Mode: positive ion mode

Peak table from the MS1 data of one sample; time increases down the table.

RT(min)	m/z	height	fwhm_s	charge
12.63	101.018	9.1e0	6	-
12.64	146.976	7.1e0	3	-
12.64	155.974	6.1e0	3	-
12.65	111.524	4.3e1	18	-
12.65	178.998	7.1e0	5	-
12.66	512.417	2.2e1	4	-
12.66	128.954	1.4e1	4	-
12.66	102.519	4.9e0	4	-
12.67	241.894	2.2e1	6	-
12.67	140.960	1.7e1	5	-
12.68	429.332	4.4e1	4	-
12.68	286.910	7.1e0	2	-
12.68	160.987	5.1e0	4	-
12.68	115.113	5.1e0	4	-
12.68	142.989	1.5e1	5	-
12.68	301.151	8.4e0	5	-
12.68	588.373	7.1e0	2	-
12.69	473.348	3.3e1	7	-
12.69	468.402	3.1e1	9	-
12.69	243.891	2.2e1	4	-
12.69	513.426	9.1e0	8	-
12.69	126.974	5.5e0	5	-
12.70	561.398	7.1e0	7	-
12.71	451.369	1.4e1	7	-
12.72	100.962	6.1e0	7	-
12.73	115.971	3.0e1	22	-
12.73	142.996	1.7e1	7	-
12.73	101.965	4.9e0	4	-
12.74	145.958	2.1e1	13	-
12.74	117.963	1.2e1	7	-
12.74	112.973	7.8e0	4	-
12.74	100.014	1.9e1	8	-
12.74	491.288	1.8e1	6	-
12.75	338.293	2.5e1	6	-
12.75	108.971	6.1e0	5	-
12.76	113.968	3.4e1	6	-
12.77	339.288	5.1e0	3	-
12.78	149.027	1.1e1	4	-
12.78	154.971	1.1e1	4	-
12.79	429.334	3.7e1	4	-
12.79	201.017	1.3e1	3	-
12.79	102.129	7.1e0	6	-
12.79	526.443	5.1e0	5	-
12.79	111.523	4.1e1	14	-
12.79	101.076	1.7e1	6	-
12.79	256.921	1.3e1	4	-
12.79	102.097	1.1e1	7	-
12.79	102.506	7.1e0	3	-
12.80	186.982	3.0e1	5	-
12.80	452.406	1.0e1	9	-
12.81	168.001	6.1e0	5	-
12.82	182.976	4.2e1	5	-
12.82	284.919	1.2e1	2	-
12.83	184.994	4.6e1	13	-
12.83	111.985	6.3e0	4	-
12.83	285.925	5.1e0	3	-
12.84	335.261	1.1e1	4	-
12.84	101.010	1.0e1	7	-
12.84	394.359	8.6e0	5	-
12.85	143.966	4.3e1	9	-
12.85	565.214	9.0e0	6	-
12.85	195.999	6.7e0	3	-
12.85	109.524	5.1e0	3	-
12.85	473.351	3.0e1	6	-
12.85	241.891	2.8e1	10	-
12.85	563.214	1.0e1	4	-
12.86	113.522	6.1e0	6	-
12.87	100.960	7.1e0	6	-
12.87	158.015	6.1e0	4	-
12.87	604.219	6.1e0	4	-
12.88	429.328	3.6e1	8	-
12.88	364.343	1.0e1	6	-
12.89	286.916	1.0e1	5	-
12.90	128.957	1.3e1	3	-
12.91	385.310	2.6e1	2	-
12.91	149.030	7.1e0	5	-
12.92	473.263	6.9e0	4	-
12.93	115.971	2.9e1	4	-
12.93	137.971	1.5e1	10	-
12.93	101.014	7.1e0	4	-
12.94	158.967	1.8e1	3	-
12.94	245.889	1.3e1	5	-
12.94	338.289	1.3e1	4	-
12.95	243.896	2.5e1	6	-
12.95	102.097	1.4e1	7	-
12.95	109.527	5.1e0	6	-
12.96	241.890	2.5e1	4	-
12.96	101.515	9.1e0	8	-
12.96	188.991	6.1e0	5	-
12.96	102.129	6.1e0	7	-
12.97	101.072	1.3e1	9	-
12.97	149.992	7.1e0	5	-
12.97	126.970	6.0e0	4	-
12.99	142.995	1.6e1	3	-
12.99	111.978	9.9e0	2	-
13.00	100.016	1.7e1	7	-
13.00	101.510	1.1e1	6	-
13.01	186.986	2.8e1	8	-
13.01	145.964	2.2e1	3	-
13.01	138.981	1.6e1	4	-
